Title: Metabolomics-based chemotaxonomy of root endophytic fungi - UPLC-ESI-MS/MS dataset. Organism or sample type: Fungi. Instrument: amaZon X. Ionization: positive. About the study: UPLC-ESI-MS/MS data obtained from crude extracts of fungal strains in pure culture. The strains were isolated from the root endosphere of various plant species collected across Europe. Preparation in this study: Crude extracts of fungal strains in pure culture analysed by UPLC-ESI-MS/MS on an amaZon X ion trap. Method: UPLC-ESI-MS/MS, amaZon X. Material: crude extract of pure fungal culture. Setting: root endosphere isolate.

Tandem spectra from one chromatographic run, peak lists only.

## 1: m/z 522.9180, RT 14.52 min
m/z, norm. int. [%]
270.3313, 100.0
299.3644, 19.7
271.3192, 15.5
505.3048, 14.6
507.2514, 12.8
504.2805, 11.1
465.3617, 10.2
506.4026, 7.3
503.2024, 5.3
478.4588, 5.1
313.1507, 4.8
380.3224, 4.7
296.2705, 4.6
478.2245, 4.5

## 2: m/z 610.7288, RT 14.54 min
m/z, norm. int. [%]
355.0505, 100.0
356.0241, 29.1
268.9203, 13.1
357.0080, 10.6
284.9674, 7.0
593.3357, 5.6
286.0397, 2.6
371.0296, 2.3
594.1332, 2.1
414.9040, 2.0

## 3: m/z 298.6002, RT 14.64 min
m/z, norm. int. [%]
253.0822, 100.0
133.1138, 69.9
237.1158, 53.5
281.1988, 48.8
279.7111, 47.1
240.2718, 42.4
193.2405, 41.8
279.2405, 39.3
235.2093, 38.4
283.0844, 37.9
185.1163, 36.3
257.0842, 35.8
253.3187, 25.5
280.1486, 24.1

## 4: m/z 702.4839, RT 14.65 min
m/z, norm. int. [%]
429.0589, 100.0
445.0499, 57.4
355.0014, 40.3
430.0101, 34.6
371.0750, 28.6
223.0444, 28.2
446.0231, 15.5
356.0287, 9.5
268.9016, 8.3
450.8963, 7.8
667.4877, 7.2
372.0277, 6.8
236.1454, 5.6
666.2848, 4.8

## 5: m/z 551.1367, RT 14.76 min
m/z, norm. int. [%]
535.3732, 100.0
298.3359, 69.3
299.3368, 15.5
385.2254, 6.1
283.0841, 5.2
447.2961, 3.4
296.3104, 2.7
341.2184, 2.5

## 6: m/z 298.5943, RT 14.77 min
m/z, norm. int. [%]
252.9414, 100.0
244.1469, 99.0
239.1705, 80.6
149.0910, 77.9
262.3035, 52.6
195.0823, 49.5
278.9928, 47.0
133.1418, 44.6
223.1777, 44.2
135.0485, 42.5
279.3246, 39.4
184.9907, 38.8
283.0562, 36.9
281.0391, 36.7

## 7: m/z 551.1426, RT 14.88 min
m/z, norm. int. [%]
298.3621, 100.0
535.3739, 65.6
299.3243, 18.2
296.2809, 8.2
283.1502, 7.0
532.4197, 6.9
534.6066, 4.6
533.3181, 4.4
505.3044, 3.7
534.1193, 3.7
504.2212, 3.1
534.4338, 2.8
177.1406, 2.4
435.4176, 2.3

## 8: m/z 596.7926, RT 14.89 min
m/z, norm. int. [%]
579.4164, 100.0
580.3203, 26.1
581.3729, 17.7
327.2028, 16.2
578.5802, 9.2
577.4362, 9.1
385.2426, 8.3
341.2933, 7.1
371.1836, 6.7
561.3051, 6.3
339.1748, 6.3
578.2048, 6.1
343.1532, 6.0
283.1992, 5.6

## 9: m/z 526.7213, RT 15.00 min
m/z, norm. int. [%]
509.3164, 100.0
327.1727, 83.7
510.3223, 21.9
328.1355, 10.6
508.3144, 9.3
457.4092, 6.3
283.1938, 6.2
221.0711, 5.6
255.1616, 5.4
509.9496, 4.7
177.1081, 4.2
227.1616, 4.1
315.2649, 3.4
507.3611, 3.1

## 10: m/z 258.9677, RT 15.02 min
m/z, norm. int. [%]
173.9692, 100.0
240.2014, 16.2
239.0383, 15.5
230.2150, 10.4
187.0099, 4.2
226.2634, 3.1

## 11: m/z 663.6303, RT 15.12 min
m/z, norm. int. [%]
607.2917, 100.0
551.2643, 86.3
552.2609, 38.8
283.2672, 35.9
608.3356, 31.6
489.3383, 29.2
495.2536, 23.3
496.2475, 21.3
405.1973, 11.9
490.2993, 8.9
269.2581, 7.9
284.2972, 7.8
543.3396, 6.0
297.3069, 4.8

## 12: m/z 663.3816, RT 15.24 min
m/z, norm. int. [%]
551.2892, 100.0
607.3599, 93.8
608.3188, 34.9
552.2871, 33.9
495.2615, 30.4
489.3848, 16.3
496.2403, 15.8
405.1934, 6.8
283.2644, 6.3
490.3636, 5.1
551.8864, 3.0
496.3697, 2.0

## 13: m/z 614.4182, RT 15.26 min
m/z, norm. int. [%]
415.1836, 100.0
597.3349, 74.5
357.0123, 27.5
358.0093, 19.7
416.1945, 16.5
598.3397, 15.8
309.1533, 13.1
355.9885, 12.9
595.2924, 10.1
358.9883, 9.9
596.3409, 7.4
327.1191, 7.2
448.6787, 6.9
270.8723, 6.8

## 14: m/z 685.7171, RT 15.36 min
m/z, norm. int. [%]
515.3192, 100.0
405.1502, 23.9
654.3344, 17.1
493.2956, 16.7
494.2381, 13.8
383.2076, 13.2
425.1783, 13.0
669.2115, 12.8
668.4407, 12.3
431.0219, 11.8
649.5894, 10.3
429.0694, 10.0
283.1467, 9.4
384.1189, 9.3

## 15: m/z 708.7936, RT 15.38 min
m/z, norm. int. [%]
663.4341, 100.0
607.3714, 36.6
664.3497, 31.6
608.3499, 19.0
663.8065, 3.8
551.3645, 3.5
552.3738, 2.8

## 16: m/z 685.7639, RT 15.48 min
m/z, norm. int. [%]
668.4672, 100.0
515.2706, 78.2
411.3029, 74.0
324.9934, 69.2
429.1065, 66.1
343.3656, 46.0
233.1573, 45.9
308.8657, 45.5
563.2714, 43.8
372.1470, 42.4
268.9594, 41.4
640.3970, 39.9
561.2101, 38.4
520.0846, 38.3

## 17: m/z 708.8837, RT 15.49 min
m/z, norm. int. [%]
663.4172, 100.0
664.3947, 38.7
607.3612, 35.5
608.3589, 17.2
609.3418, 4.8
551.2891, 4.6
665.3882, 4.5
552.2924, 3.1
663.9209, 2.9
662.7869, 2.4

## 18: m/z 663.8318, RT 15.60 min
m/z, norm. int. [%]
607.3204, 100.0
551.3052, 75.9
552.2943, 36.4
608.2993, 26.3
495.2616, 23.3
496.2684, 15.8
553.3514, 5.2
497.2469, 4.1
609.3401, 3.5

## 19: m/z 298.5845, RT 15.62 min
m/z, norm. int. [%]
281.1501, 100.0
240.0679, 62.4
279.1381, 59.6
101.0375, 41.9
174.8698, 37.9
169.1469, 26.3
237.0531, 26.2
253.1190, 25.7
280.1956, 23.5
254.2680, 22.2
267.1778, 19.7
279.9900, 19.5
150.1156, 19.1
230.8653, 18.8

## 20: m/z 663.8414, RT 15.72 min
m/z, norm. int. [%]
607.3126, 100.0
551.3047, 69.9
552.3013, 31.5
608.3241, 23.5
495.2599, 22.3
496.2834, 16.8
553.2706, 4.9
497.2081, 3.6

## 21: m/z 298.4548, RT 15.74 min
m/z, norm. int. [%]
279.2522, 100.0
198.2154, 61.0
184.1469, 47.5
238.1467, 44.8
281.2416, 42.7
296.3031, 33.8
191.0224, 30.2
132.8354, 30.1
250.8649, 28.5
222.2092, 25.0
175.0532, 23.1
253.2706, 14.5
239.1156, 13.6
251.1261, 13.4

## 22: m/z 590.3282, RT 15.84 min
m/z, norm. int. [%]
255.2295, 100.0
283.2866, 66.7
571.4121, 46.5
573.3790, 45.2
575.0247, 29.7
570.9409, 25.0
572.4258, 24.1
570.4644, 16.3
284.2751, 16.1
256.2568, 15.6
588.2682, 14.9
574.2786, 12.0
297.3018, 11.3
389.2372, 11.0

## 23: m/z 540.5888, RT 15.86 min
m/z, norm. int. [%]
522.5272, 100.0
523.5168, 34.5
327.1410, 17.8
524.2734, 5.6
524.5647, 3.9
255.2042, 3.5
256.1855, 3.2
283.1375, 2.7
284.1486, 2.6
311.2765, 2.1
285.1698, 2.0

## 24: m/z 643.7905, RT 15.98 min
m/z, norm. int. [%]
309.2842, 100.0
233.1163, 46.9
625.4178, 36.9
627.3550, 35.7
483.2140, 22.4
310.2827, 22.1
631.6395, 22.0
459.0788, 19.3
632.0512, 17.5
523.3322, 17.4
599.2532, 16.9
630.7724, 16.4
563.3593, 16.2
541.2939, 15.5

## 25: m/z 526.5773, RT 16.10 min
m/z, norm. int. [%]
509.3436, 100.0
327.1580, 94.2
510.3019, 29.7
328.2493, 18.0
508.8727, 10.6
297.2523, 9.3
508.4298, 5.5
509.9912, 5.5
283.2804, 5.4
511.1776, 4.8
314.9784, 4.3
508.2059, 4.2
507.1341, 3.9
265.0922, 3.8

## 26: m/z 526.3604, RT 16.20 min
m/z, norm. int. [%]
327.1410, 100.0
509.3371, 90.1
510.3559, 29.2
328.1901, 15.2
508.3219, 13.5
507.3748, 13.1
508.7842, 7.0
177.1595, 4.9
491.3280, 4.0
445.2585, 3.7
283.2035, 3.6
270.2925, 2.9
227.1967, 2.9
315.1545, 2.7

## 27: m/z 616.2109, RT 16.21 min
m/z, norm. int. [%]
281.2652, 100.0
597.3424, 56.5
415.1875, 52.1
309.2769, 22.5
598.4129, 21.4
599.3163, 14.6
310.2856, 14.6
282.3206, 13.2
416.2019, 11.8
596.4805, 8.9
596.8734, 8.6
283.2687, 7.2
267.1736, 4.6
177.0980, 4.5

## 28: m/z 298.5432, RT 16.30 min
m/z, norm. int. [%]
133.1349, 100.0
251.1156, 87.8
253.1380, 87.1
175.0219, 74.0
170.9907, 69.1
243.2093, 54.4
246.1466, 54.2
239.1462, 50.9
263.0845, 45.8
228.9285, 45.0
163.1158, 32.7
248.0210, 31.1
252.1470, 30.4
197.1466, 24.8

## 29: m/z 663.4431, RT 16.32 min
m/z, norm. int. [%]
607.3184, 100.0
551.2791, 62.7
608.2951, 24.5
552.2896, 22.1
495.2595, 20.2
496.2944, 16.2
233.0537, 8.4
650.8781, 7.1
651.2609, 5.1
407.1680, 4.9
291.1561, 3.7
465.2331, 3.3
621.3733, 3.0
543.3005, 2.9

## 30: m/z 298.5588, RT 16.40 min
m/z, norm. int. [%]
179.0844, 100.0
253.2085, 94.1
281.0694, 74.8
239.1779, 57.0
186.1469, 52.3
279.1349, 51.3
141.0221, 50.0
109.1150, 48.8
278.9045, 45.9
240.0531, 37.1
280.1490, 34.7
125.0526, 34.0
280.8656, 31.6
190.9280, 30.6

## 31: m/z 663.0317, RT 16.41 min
m/z, norm. int. [%]
551.2762, 100.0
607.3760, 73.0
495.2676, 44.3
552.2941, 27.3
496.2405, 23.4
608.2667, 14.9
233.1275, 8.3
619.2875, 7.9
407.1385, 7.6
349.1970, 6.7
650.6989, 6.1
290.7571, 6.1
309.1995, 5.5
416.9572, 4.8

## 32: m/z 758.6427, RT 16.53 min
m/z, norm. int. [%]
429.0583, 100.0
502.9867, 77.3
266.9656, 59.9
414.9961, 45.7
298.9575, 32.7
504.0491, 32.0
355.0072, 31.4
324.3543, 27.8
430.0135, 26.3
299.9441, 25.5
324.9749, 25.1
282.9565, 22.9
268.9480, 18.5
416.0168, 17.0

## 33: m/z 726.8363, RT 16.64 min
m/z, norm. int. [%]
681.4463, 100.0
682.3745, 23.3
707.5138, 10.2
680.6116, 10.0
545.3499, 9.3
233.1471, 7.3
709.4007, 6.8
663.3959, 5.9
561.2936, 5.6
703.8976, 5.5
706.6572, 5.0
547.1337, 4.9
413.2293, 4.9
688.5222, 4.8

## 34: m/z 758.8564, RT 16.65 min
m/z, norm. int. [%]
429.0481, 100.0
502.9821, 67.3
415.0174, 41.8
298.9886, 40.6
355.0247, 28.9
430.1042, 23.3
266.9651, 22.4
268.9677, 19.3
324.2276, 17.0
504.0345, 14.2
282.9285, 14.2
415.9886, 12.6
299.9785, 9.9
324.9570, 9.7

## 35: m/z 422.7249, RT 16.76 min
m/z, norm. int. [%]
336.2709, 100.0
337.2282, 38.9
134.1014, 21.0
405.3075, 20.2
350.2921, 15.5
148.1073, 13.6
407.3262, 11.3
338.3556, 9.1
322.2143, 8.1
351.3232, 7.9
239.0438, 7.1
377.2131, 6.4
120.1250, 4.7
135.1089, 4.2

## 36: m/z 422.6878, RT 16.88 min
m/z, norm. int. [%]
336.2437, 100.0
337.2627, 29.7
405.3356, 23.7
239.1289, 12.2
407.2816, 10.8
322.2913, 10.3
148.1430, 10.3
134.1110, 8.1
350.2775, 8.0
377.2413, 6.5
406.3350, 6.1
351.2834, 5.9
338.3239, 3.6
378.2950, 3.5

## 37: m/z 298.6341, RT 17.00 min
m/z, norm. int. [%]
239.1548, 100.0
169.0219, 97.3
281.0530, 91.6
131.0494, 79.6
174.9905, 71.3
238.0218, 61.6
133.1754, 55.9
179.1155, 44.5
261.1794, 37.5
240.1781, 28.7
283.0529, 26.6
147.0207, 20.2
252.7723, 18.2
195.0525, 16.5

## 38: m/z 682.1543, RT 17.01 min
m/z, norm. int. [%]
233.0945, 100.0
616.3253, 72.0
291.1501, 60.4
663.3619, 43.4
445.3093, 42.2
425.3271, 38.9
581.1525, 38.8
672.3757, 37.7
406.9435, 37.5
465.0538, 34.1
505.2961, 34.0
664.3367, 33.7
452.8253, 32.5
661.5148, 31.6

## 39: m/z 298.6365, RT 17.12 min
m/z, norm. int. [%]
281.0753, 100.0
169.0219, 75.7
296.3032, 51.4
187.0316, 48.3
281.3088, 45.4
167.2094, 41.1
263.1171, 40.4
224.1466, 40.3
271.1776, 37.8
280.0880, 35.9
133.1781, 32.0
233.8968, 27.2
139.1158, 25.6
278.9334, 23.3

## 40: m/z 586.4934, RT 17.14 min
m/z, norm. int. [%]
530.3540, 100.0
474.3269, 86.9
371.2015, 40.2
475.2821, 33.1
531.3622, 31.4
281.2733, 20.7
568.3500, 17.8
569.3632, 14.7
567.2666, 12.6
372.1310, 9.3
283.2461, 7.9
570.2482, 6.4
327.1531, 6.3
541.3683, 5.6

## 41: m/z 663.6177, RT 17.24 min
m/z, norm. int. [%]
607.3295, 100.0
551.2920, 84.1
552.2671, 40.4
495.2511, 32.8
608.3287, 32.8
496.2550, 17.9
543.3411, 6.2
497.2313, 4.4
553.2664, 3.8
651.8795, 3.2
607.8475, 2.9
283.2944, 2.6
502.8036, 2.6
269.2313, 2.5

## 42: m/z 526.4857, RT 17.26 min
m/z, norm. int. [%]
509.3214, 100.0
327.1738, 80.3
510.3251, 24.7
508.4245, 12.0
328.0814, 11.3
270.2235, 7.2
271.1325, 5.5
283.2501, 5.4
511.3094, 5.2
221.0903, 3.9
315.2372, 3.7
507.4859, 3.6
465.3209, 3.5
227.1750, 2.5

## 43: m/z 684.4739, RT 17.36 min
m/z, norm. int. [%]
429.0110, 100.0
430.0258, 31.0
355.0362, 25.5
431.0354, 11.7
358.9368, 7.6
324.9262, 4.3
374.7964, 4.1
268.9806, 3.8
359.9521, 3.6
356.0348, 3.4
445.1051, 3.2
393.7246, 2.9
670.2491, 2.8
357.0778, 2.6

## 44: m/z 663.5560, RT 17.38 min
m/z, norm. int. [%]
607.3161, 100.0
551.3163, 85.8
552.3136, 36.5
495.2462, 34.2
608.2849, 26.7
496.2426, 17.2
543.3678, 3.3
405.2930, 2.9
652.5964, 2.5
269.2269, 2.1

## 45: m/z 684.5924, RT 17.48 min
m/z, norm. int. [%]
429.0337, 100.0
430.0067, 31.2
355.0066, 23.1
430.9766, 11.2
356.0769, 7.2
268.9595, 6.1
358.9568, 5.5
393.4223, 4.0
359.9536, 4.0
324.9770, 3.8
360.3473, 3.8
374.9402, 3.7
284.9776, 3.7
356.9866, 2.9

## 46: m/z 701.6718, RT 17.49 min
m/z, norm. int. [%]
233.1391, 100.0
657.3152, 78.1
689.6780, 70.4
355.0080, 70.3
683.5398, 69.3
684.4530, 62.8
483.2849, 62.6
503.3679, 62.6
371.0777, 56.8
588.2819, 54.3
625.8065, 51.8
674.4843, 51.0
541.2020, 49.8
682.6761, 46.3

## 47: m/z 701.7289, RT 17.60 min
m/z, norm. int. [%]
674.3794, 100.0
473.4878, 71.4
635.7938, 71.0
683.2465, 69.4
372.0220, 65.5
628.1475, 64.2
616.2458, 62.8
541.3098, 62.6
482.0891, 61.2
531.5222, 59.0
685.3033, 58.2
503.2720, 51.1
554.7523, 50.0
686.2864, 48.4

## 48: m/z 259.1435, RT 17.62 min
m/z, norm. int. [%]
173.9899, 100.0
240.1565, 11.2
239.1218, 10.5
100.1330, 5.4
230.2126, 5.2
240.9833, 4.9
214.1222, 3.5
243.8260, 3.2
207.2108, 3.1
237.9906, 2.1

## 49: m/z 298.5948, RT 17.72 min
m/z, norm. int. [%]
252.8154, 100.0
280.1072, 72.6
281.1798, 64.1
250.7721, 55.8
187.0217, 55.5
219.1156, 52.0
244.2406, 38.5
156.9593, 30.0
206.8011, 29.5
285.1157, 28.9
240.1465, 26.7
256.8660, 26.4
253.0390, 26.1
225.1469, 22.6

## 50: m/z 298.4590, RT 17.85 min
m/z, norm. int. [%]
279.2015, 100.0
252.7631, 86.1
250.7885, 64.0
273.7458, 58.5
133.0092, 54.9
236.0604, 53.8
241.2640, 52.2
278.2689, 49.0
280.1297, 48.2
195.1342, 40.1
227.1338, 39.7
263.2218, 39.4
239.1344, 36.9
268.3028, 36.2

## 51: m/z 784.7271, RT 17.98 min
m/z, norm. int. [%]
738.4061, 100.0
760.2703, 79.8
768.3535, 75.8
599.4609, 72.3
651.3978, 68.7
773.6994, 65.5
504.2562, 61.2
741.3198, 59.0
538.5530, 57.8
635.3027, 57.4
514.7415, 55.9
522.3331, 54.3
764.7656, 53.3
700.2111, 53.2

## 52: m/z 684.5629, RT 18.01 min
m/z, norm. int. [%]
429.0464, 100.0
666.6572, 31.4
430.0902, 21.8
668.3423, 21.2
355.0245, 19.9
667.6207, 19.4
664.4980, 12.9
430.9981, 8.8
682.4650, 7.2
356.1118, 6.8
358.8887, 6.6
269.0026, 6.6
393.4333, 6.5
648.6105, 6.4

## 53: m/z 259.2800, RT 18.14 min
m/z, norm. int. [%]
173.9598, 100.0
235.7749, 36.3
241.8030, 20.5
240.0155, 13.6
216.9591, 9.6
234.7640, 7.1
135.0838, 6.6
230.2883, 6.2
240.2929, 6.0
241.1952, 5.7
139.1466, 5.6
230.0921, 5.6
239.2093, 5.3
238.7252, 4.8

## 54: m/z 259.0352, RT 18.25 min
m/z, norm. int. [%]
173.9882, 100.0
235.8089, 56.7
241.7799, 20.4
213.0677, 18.3
233.8295, 18.2
240.2211, 12.7
230.1952, 12.4
239.7925, 9.7
243.7811, 9.1
240.9905, 8.6
122.0166, 7.6
187.0731, 7.5
215.8031, 7.2
216.9918, 7.0

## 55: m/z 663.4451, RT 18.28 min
m/z, norm. int. [%]
551.2945, 100.0
543.3783, 98.2
607.3500, 97.9
495.2144, 33.1
552.2934, 31.8
608.2767, 28.8
544.3336, 24.5
496.2021, 15.4
618.5350, 4.9
563.4950, 4.7
617.7034, 4.7
616.5134, 4.5
643.7068, 4.4
648.2977, 4.4

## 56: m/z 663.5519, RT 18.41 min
m/z, norm. int. [%]
607.3130, 100.0
551.2948, 80.3
543.4115, 62.5
552.2869, 34.5
608.3288, 24.8
495.2545, 24.1
544.3345, 15.4
496.2547, 14.4
617.5620, 8.0
647.2948, 5.7
515.6736, 5.6
604.5439, 5.4
564.7061, 5.0
644.7709, 4.7

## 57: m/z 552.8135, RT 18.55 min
m/z, norm. int. [%]
361.8614, 100.0
491.3618, 31.7
492.2473, 27.7
493.2473, 25.2
491.8583, 21.2
523.9476, 20.2
494.2297, 15.3
523.6614, 13.0
490.7779, 12.7
523.3441, 12.1
474.5747, 11.5
524.1937, 11.3
473.8921, 11.3
497.1774, 11.1

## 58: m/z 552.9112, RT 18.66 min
m/z, norm. int. [%]
361.9032, 100.0
523.5457, 37.9
362.8775, 36.3
491.2332, 26.8
473.1993, 23.6
492.8589, 23.6
492.3490, 22.1
493.4183, 20.6
522.6244, 14.0
505.6851, 12.8
523.8733, 11.2
495.6624, 10.4
499.8162, 10.3
490.4607, 10.3

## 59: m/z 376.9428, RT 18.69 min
m/z, norm. int. [%]
251.1291, 100.0
252.1639, 37.9
171.0787, 20.2
159.1002, 17.2
249.1070, 16.6
195.0498, 13.7
197.1650, 13.2
157.0783, 11.7
155.0182, 9.8
250.0945, 9.5
223.1732, 9.3
277.1376, 8.8
209.1290, 8.3
253.1814, 7.7

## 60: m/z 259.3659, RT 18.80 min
m/z, norm. int. [%]
173.9439, 100.0
235.8220, 80.4
241.8055, 28.4
234.9844, 18.2
216.9185, 15.5
254.1717, 14.4
240.1785, 13.2
231.0487, 10.7
215.9757, 10.4
213.0855, 10.2
212.9005, 10.1
239.9487, 9.8
240.9691, 8.7
199.9699, 7.1
